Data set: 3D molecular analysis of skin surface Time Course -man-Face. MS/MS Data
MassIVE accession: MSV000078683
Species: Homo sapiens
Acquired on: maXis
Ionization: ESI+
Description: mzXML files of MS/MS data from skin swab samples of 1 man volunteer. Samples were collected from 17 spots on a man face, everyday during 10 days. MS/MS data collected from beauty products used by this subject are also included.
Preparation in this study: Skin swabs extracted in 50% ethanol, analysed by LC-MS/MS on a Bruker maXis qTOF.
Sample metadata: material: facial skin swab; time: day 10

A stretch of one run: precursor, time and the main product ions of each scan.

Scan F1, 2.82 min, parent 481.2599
tall (>50%) at m/z 481.2617.
short (<15%) at m/z 237.1069; 261.1250; 265.1056; 396.2558; 425.8861; 426.1490; 435.0822; 436.1415; 440.2161; 478.2252; 478.2326; 479.1194; 479.2806.

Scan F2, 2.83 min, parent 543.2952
tall (>50%) at m/z 257.1426; 371.1558; 498.4781; 507.5142; 543.2990.
medium (15-50%) at m/z 187.0978; 193.0935; 236.9752; 283.1500; 471.9798; 498.5070; 509.9922; 539.4040; 540.7639.

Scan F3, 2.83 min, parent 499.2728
tall (>50%) at m/z 499.2754.
medium (15-50%) at m/z 133.0865; 173.0991; 184.9532; 221.1363; 247.1499; 336.1301; 412.0315; 441.0182; 442.2437; 480.9596; 484.2476; 491.1923; 496.9167.

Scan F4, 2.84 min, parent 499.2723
tall (>50%) at m/z 133.0858; 151.1062; 155.0708; 203.0732; 203.1100; 217.0963; 221.1421; 243.1206; 262.1357; 347.1881; 411.2365; 430.2343; 450.2316; 497.2981.

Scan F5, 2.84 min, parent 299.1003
tall (>50%) at m/z 299.0978.
medium (15-50%) at m/z 103.0764; 189.1204; 190.1235; 212.0790; 216.7658; 250.1627; 254.1416; 257.2433; 260.1481; 280.2218; 282.2511; 293.7275; 296.1749.

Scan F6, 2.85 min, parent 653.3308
tall (>50%) at m/z 653.3317.
medium (15-50%) at m/z 176.0257; 277.1385; 622.4600.
short (<15%) at m/z 207.1292; 234.0459; 267.1119; 283.1479; 307.1184; 393.2161; 459.4680; 482.2479; 517.2450; 537.4963.

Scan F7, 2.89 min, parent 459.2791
tall (>50%) at m/z 459.2806.
medium (15-50%) at m/z 129.1010; 131.0714; 133.0869; 177.1116; 285.2148; 357.7250; 377.7221; 415.2429; 418.7163; 456.2826; 456.4825; 457.2014; 457.2378.

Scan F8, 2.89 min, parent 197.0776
tall (>50%) at m/z 197.0778.
medium (15-50%) at m/z 121.0838; 131.0441; 134.9760; 137.1327; 141.0502; 145.0421; 154.0663; 174.9756; 176.0549; 195.0565; 195.1066.

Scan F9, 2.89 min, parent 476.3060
tall (>50%) at m/z 459.2818.
medium (15-50%) at m/z 122.0714; 197.1329; 223.1594; 262.1552; 265.0764; 309.1939; 335.1382; 372.7180; 415.2495; 426.0832; 433.4771; 472.5723; 474.7771.

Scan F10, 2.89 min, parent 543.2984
tall (>50%) at m/z 540.2317; 543.3030.
medium (15-50%) at m/z 133.0888; 143.0666; 199.0630; 213.9270; 237.0456; 265.1607; 444.8844; 480.5886; 498.4806; 499.2784; 538.2812; 541.3054.

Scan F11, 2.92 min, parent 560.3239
tall (>50%) at m/z 519.2521; 543.2881; 543.3022; 543.3126; 544.2980.
medium (15-50%) at m/z 201.0560; 212.1056; 247.9326; 249.1124; 399.1968; 418.1868; 443.2150; 552.7564; 557.2239.

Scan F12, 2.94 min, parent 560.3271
tall (>50%) at m/z 543.3010.
medium (15-50%) at m/z 102.0746; 249.1313; 303.1620; 354.1952; 404.2231; 440.2619; 448.2533; 466.1948; 468.7078; 521.2543; 526.2601; 543.2506; 560.3285.

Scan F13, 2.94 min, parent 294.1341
tall (>50%) at m/z 294.1320.
medium (15-50%) at m/z 95.0842; 121.0794; 137.8818; 158.9613; 211.0807; 253.0989; 254.8720; 270.0901; 277.2115.
short (<15%) at m/z 143.1284; 214.0813; 254.9197; 279.1268.

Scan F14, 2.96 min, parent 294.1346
tall (>50%) at m/z 294.1364.
medium (15-50%) at m/z 78.8749; 106.0189; 110.0968; 133.0774; 135.0662; 146.0650; 158.9589; 179.1183; 203.0733; 204.9381; 254.0340; 261.1122; 279.1369.

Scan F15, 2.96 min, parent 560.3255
tall (>50%) at m/z 543.3002; 560.3276.
medium (15-50%) at m/z 126.0505; 151.0916; 175.1292; 226.1964; 241.0398; 314.1588; 327.0912; 361.2043; 423.2165; 476.8394; 543.1965; 557.2674.

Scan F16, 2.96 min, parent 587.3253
tall (>50%) at m/z 587.3169.
medium (15-50%) at m/z 143.1166; 171.1121; 230.1196; 243.1257; 301.0900; 311.1850; 402.6722; 469.7169; 505.5210; 570.3056; 584.0379; 584.7067; 585.3229.

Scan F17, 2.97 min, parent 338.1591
tall (>50%) at m/z 338.1609.
short (<15%) at m/z 130.0798; 143.1118; 148.0829; 178.1048; 190.0907; 219.0930; 225.1350; 245.1951; 302.1304; 321.2110; 327.1668; 336.1963; 336.2505.

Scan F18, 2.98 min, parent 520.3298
tall (>50%) at m/z 458.4025; 475.2242; 503.3099; 504.3033; 512.8866; 520.3301.
medium (15-50%) at m/z 176.1104; 192.1047; 232.9209; 278.8610; 439.1353; 491.5719; 513.2833; 515.8703.

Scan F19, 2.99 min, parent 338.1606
tall (>50%) at m/z 338.1632.
short (<15%) at m/z 121.8560; 132.0988; 141.0739; 188.1037; 205.0864; 208.0987; 275.0355; 290.8932; 293.1789; 294.2260; 329.2040; 335.6633; 336.2271.

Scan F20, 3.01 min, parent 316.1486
tall (>50%) at m/z 316.1471.
medium (15-50%) at m/z 159.0869.
short (<15%) at m/z 103.0543; 130.0640; 149.0557; 170.0645; 213.0663; 242.9192; 257.2416; 264.1247; 274.1548; 301.1503; 314.1024; 314.1589.

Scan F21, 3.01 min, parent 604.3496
tall (>50%) at m/z 587.3273; 604.3544.
medium (15-50%) at m/z 221.1097; 297.1144; 309.6982; 329.1968; 415.8908; 445.1240; 524.4037; 526.2604; 585.1496; 590.3366; 601.2366; 602.8251.

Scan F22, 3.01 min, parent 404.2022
tall (>50%) at m/z 404.2016.
medium (15-50%) at m/z 96.9075; 120.0764; 172.0899; 187.0733; 190.0633; 205.1011; 240.0552; 249.1252; 273.8682; 293.1345; 330.8021; 401.1879; 401.6864.

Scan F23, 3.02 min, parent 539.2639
tall (>50%) at m/z 480.4885; 539.2675.
medium (15-50%) at m/z 159.1196; 303.0999; 366.2451; 411.2362; 467.2485; 481.2566; 498.4853; 514.4563; 518.9962; 524.3236; 533.0303; 537.2984.

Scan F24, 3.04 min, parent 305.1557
tall (>50%) at m/z 168.0744; 221.1570; 238.0765; 258.0849; 286.0793; 289.0934; 289.2491; 289.8214; 295.0936; 296.1544.
medium (15-50%) at m/z 110.1260; 154.0415; 184.1556; 294.9842.

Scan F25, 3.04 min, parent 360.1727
tall (>50%) at m/z 360.1754.
short (<15%) at m/z 151.0842; 155.0981; 165.1227; 175.0949; 199.1754; 199.2090; 246.1933; 251.1220; 252.0899; 262.8259; 299.1900; 301.1002; 348.1754.

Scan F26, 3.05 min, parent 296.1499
tall (>50%) at m/z 296.1519.
medium (15-50%) at m/z 122.0625; 123.0607; 150.1364; 185.1090; 189.0594; 238.1192; 239.2323; 243.2230; 257.0789; 257.2414; 258.2575; 277.1219.
short (<15%) at m/z 178.0357.

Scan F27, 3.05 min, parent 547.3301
tall (>50%) at m/z 547.3356.
medium (15-50%) at m/z 89.0653; 133.0878; 177.1121; 309.1964; 359.1303; 456.2697; 481.0204; 502.0630; 503.2856; 503.5938; 530.3359; 545.2900; 545.7855.

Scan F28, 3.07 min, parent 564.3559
tall (>50%) at m/z 547.3152; 564.3554.
medium (15-50%) at m/z 164.9207; 185.1670; 217.0941; 219.1252; 232.0770; 245.1794; 258.1392; 309.1921; 413.1835; 510.6124; 548.3239; 561.1216.

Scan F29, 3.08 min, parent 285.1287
tall (>50%) at m/z 285.1300.
medium (15-50%) at m/z 223.7543; 243.2261; 283.1566.
short (<15%) at m/z 118.0435; 123.1225; 134.0894; 156.8255; 211.0980; 225.1080; 229.0037; 251.1461; 257.2469; 283.1144.

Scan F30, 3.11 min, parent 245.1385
tall (>50%) at m/z 181.1216; 227.1272; 245.1374.
medium (15-50%) at m/z 130.0027; 162.0908; 171.1064; 180.1105; 189.0877; 189.1095; 195.0871; 202.9910; 227.1703; 228.1613; 243.2299.

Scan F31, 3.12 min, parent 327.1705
tall (>50%) at m/z 93.0689; 103.0543; 145.0949; 152.0399; 186.0892; 223.0524; 241.0708; 248.9932; 267.2796; 278.1336; 286.1300; 297.1418; 312.2287; 325.1632.

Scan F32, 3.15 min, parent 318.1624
tall (>50%) at m/z 318.1642.
short (<15%) at m/z 93.8867; 94.0623; 105.0683; 127.0760; 130.0503; 150.0585; 164.9208; 219.1165; 227.1433; 247.1156; 283.1850; 292.1267; 316.1465.

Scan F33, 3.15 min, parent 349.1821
tall (>50%) at m/z 164.0784; 208.1032; 252.1247; 305.1512; 349.1805.
medium (15-50%) at m/z 167.1057; 201.0872; 203.1414; 241.1233; 268.1117; 293.1311; 296.1507; 327.6963; 347.1513.

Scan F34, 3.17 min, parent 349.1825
tall (>50%) at m/z 133.0869; 164.0745; 186.0834; 208.1002; 252.1209; 303.1395; 347.1646; 349.1810.
medium (15-50%) at m/z 144.0816; 176.8004; 210.1197; 218.1130; 318.1648; 347.1579.

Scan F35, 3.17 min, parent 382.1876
tall (>50%) at m/z 382.1879.
short (<15%) at m/z 106.0621; 120.0741; 146.0698; 168.0615; 191.0880; 241.1356; 252.1310; 292.2049; 311.2095; 352.2053; 376.2768; 379.1816; 379.6743.

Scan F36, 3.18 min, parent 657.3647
tall (>50%) at m/z 657.3640.
medium (15-50%) at m/z 654.3422; 655.3478.
short (<15%) at m/z 259.0899; 335.1200; 367.2245; 416.2641; 616.3033; 617.0793; 638.5270; 652.7222; 653.3287; 653.8159; 655.8370.

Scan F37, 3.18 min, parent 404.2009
tall (>50%) at m/z 404.2016.
short (<15%) at m/z 172.9237; 186.1244; 201.1351; 210.1174; 213.1301; 219.1194; 235.0885; 287.1475; 338.6635; 360.1720; 360.6710; 369.2296; 381.1881.

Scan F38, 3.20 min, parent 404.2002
tall (>50%) at m/z 404.2002.
short (<15%) at m/z 83.8762; 114.0366; 197.1132; 205.0776; 208.1013; 263.1452; 279.1665; 297.1587; 301.0897; 362.9763; 382.1521; 393.2130; 393.7358.

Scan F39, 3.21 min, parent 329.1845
tall (>50%) at m/z 138.0945; 167.0849; 189.1010; 191.0136; 210.1188; 224.1087; 237.0945; 243.0058; 268.1636; 286.2744; 294.2222; 305.1578; 310.9741; 311.1209.

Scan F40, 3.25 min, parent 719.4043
tall (>50%) at m/z 719.4012.
medium (15-50%) at m/z 99.0390; 160.8059; 221.1450; 250.1532; 349.1908; 481.2758; 636.2859; 644.3334; 683.4988; 687.5217; 716.0977; 717.8162; 717.8724.

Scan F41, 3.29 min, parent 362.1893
tall (>50%) at m/z 362.1880.
medium (15-50%) at m/z 360.1763.
short (<15%) at m/z 111.0427; 133.0796; 139.0481; 171.1017; 217.1088; 225.1230; 247.8763; 282.1041; 307.1464; 333.1845; 359.2700; 360.6692.

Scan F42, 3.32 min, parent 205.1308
tall (>50%) at m/z 205.1302.
medium (15-50%) at m/z 178.1211.
short (<15%) at m/z 85.9874; 95.0978; 105.0703; 115.0463; 163.9406; 179.1288; 180.1345; 183.9125; 187.1494; 188.0626; 190.0549; 203.1271.

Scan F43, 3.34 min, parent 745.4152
tall (>50%) at m/z 745.4199.
short (<15%) at m/z 193.0961; 265.1476; 382.2534; 387.6853; 396.9929; 463.1272; 518.2277; 632.4058; 696.3593; 700.3408; 741.3272; 742.3935; 743.0786.

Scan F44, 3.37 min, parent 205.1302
tall (>50%) at m/z 178.1216; 205.1328.
medium (15-50%) at m/z 123.0851; 147.0119.
short (<15%) at m/z 121.0992; 132.9053; 138.9919; 154.0984; 178.1474; 186.1543; 191.1101; 199.9992; 203.0166; 203.0612.

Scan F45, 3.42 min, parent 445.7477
tall (>50%) at m/z 155.0733; 188.1009; 254.1353; 259.1187; 277.0969; 298.0549; 318.1660; 393.7083; 413.1876; 427.2095; 437.2378; 437.7394; 442.4486; 444.2183.

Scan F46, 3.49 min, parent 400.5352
tall (>50%) at m/z 163.0347; 171.1380; 209.0873; 209.1247; 243.1548; 255.1516; 258.0017; 273.1307; 304.1192; 330.0818; 371.2322; 398.1556; 398.1979; 398.8662.

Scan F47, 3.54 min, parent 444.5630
tall (>50%) at m/z 165.1252; 190.0440; 247.1092; 305.1475; 427.8680; 434.2066; 437.2361; 441.7122; 441.7498; 441.8837; 442.1539; 442.2031; 442.8088; 442.8929.

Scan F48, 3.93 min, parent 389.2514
tall (>50%) at m/z 347.2105; 389.2526.
medium (15-50%) at m/z 149.0265; 195.9860; 230.1437; 264.0696; 270.1785; 283.1849; 331.2075; 338.2205; 342.2477; 351.1267; 386.6907; 387.2318.

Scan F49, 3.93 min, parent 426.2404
tall (>50%) at m/z 426.2380.
medium (15-50%) at m/z 122.0428; 139.0552; 139.0787; 173.1384; 221.1510; 236.1823; 277.0524; 316.1479; 367.1443; 378.1206; 423.7238; 424.2242; 424.2718.

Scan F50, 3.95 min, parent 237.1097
tall (>50%) at m/z 237.1062.
medium (15-50%) at m/z 99.9742; 195.1093; 201.1605; 221.1363; 223.0851; 227.1373; 235.1409.
short (<15%) at m/z 179.0730; 220.1784.

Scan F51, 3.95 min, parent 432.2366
tall (>50%) at m/z 414.2314; 432.2403.
medium (15-50%) at m/z 131.0812; 139.1139; 153.0871; 173.1091; 238.1194; 293.2062; 312.2228; 337.1489; 377.1924; 392.7968; 396.2281; 430.2210.

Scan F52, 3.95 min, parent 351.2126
tall (>50%) at m/z 351.2125.
medium (15-50%) at m/z 196.1087; 231.0595; 240.9749; 281.0788; 293.1855; 300.9207; 306.0766; 308.2516; 317.0298; 333.2209; 338.8174; 349.1603; 349.1953.

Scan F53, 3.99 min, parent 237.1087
tall (>50%) at m/z 237.1075.
medium (15-50%) at m/z 194.1349; 211.0838.
short (<15%) at m/z 135.8260; 159.1121; 167.1031; 170.0750; 221.2163; 234.7379; 235.1268.

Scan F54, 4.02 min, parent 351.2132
tall (>50%) at m/z 351.2173.
medium (15-50%) at m/z 152.9541; 325.2005; 343.3569; 349.1957.
short (<15%) at m/z 122.0318; 185.9914; 187.0760; 187.1032; 211.1077; 216.0398; 268.1670; 275.1608; 316.1727.

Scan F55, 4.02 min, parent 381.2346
tall (>50%) at m/z 112.9912; 151.0499; 185.1725; 239.0908; 249.0968; 283.1380; 311.2025; 323.1150; 331.2292; 342.0894; 343.2205; 347.1957; 351.1528; 381.2395.

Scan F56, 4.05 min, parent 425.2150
tall (>50%) at m/z 139.0528; 140.0685; 187.1521; 220.9290; 225.1050; 226.1214; 246.1464; 390.2250; 404.8115; 406.2102; 423.1781; 423.2114; 423.2737; 425.2113.

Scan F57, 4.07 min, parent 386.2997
tall (>50%) at m/z 76.0268; 199.1778; 227.1793.
medium (15-50%) at m/z 146.0337; 156.8056; 160.1273; 228.1689; 249.0464; 253.0925; 292.0959; 325.2399; 347.0547; 384.1687; 384.2328.

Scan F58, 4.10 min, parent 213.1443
tall (>50%) at m/z 119.0817; 125.9902; 133.1049; 135.1155; 152.9074; 175.1476; 176.1474; 193.1618; 197.9806; 211.1284.
medium (15-50%) at m/z 160.1581.

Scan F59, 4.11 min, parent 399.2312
tall (>50%) at m/z 175.1108; 185.1374; 209.0788; 226.9514; 249.0843; 251.1712; 273.1112; 295.1621; 297.0869; 326.1021; 362.2566; 379.1277; 397.2511.
medium (15-50%) at m/z 291.1988.

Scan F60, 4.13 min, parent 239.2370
tall (>50%) at m/z 129.9823; 137.1327; 157.0177; 196.1060; 205.1576; 205.1976; 212.1406; 224.1536.
medium (15-50%) at m/z 199.0237; 221.1127; 221.1600; 223.2011; 237.1469.
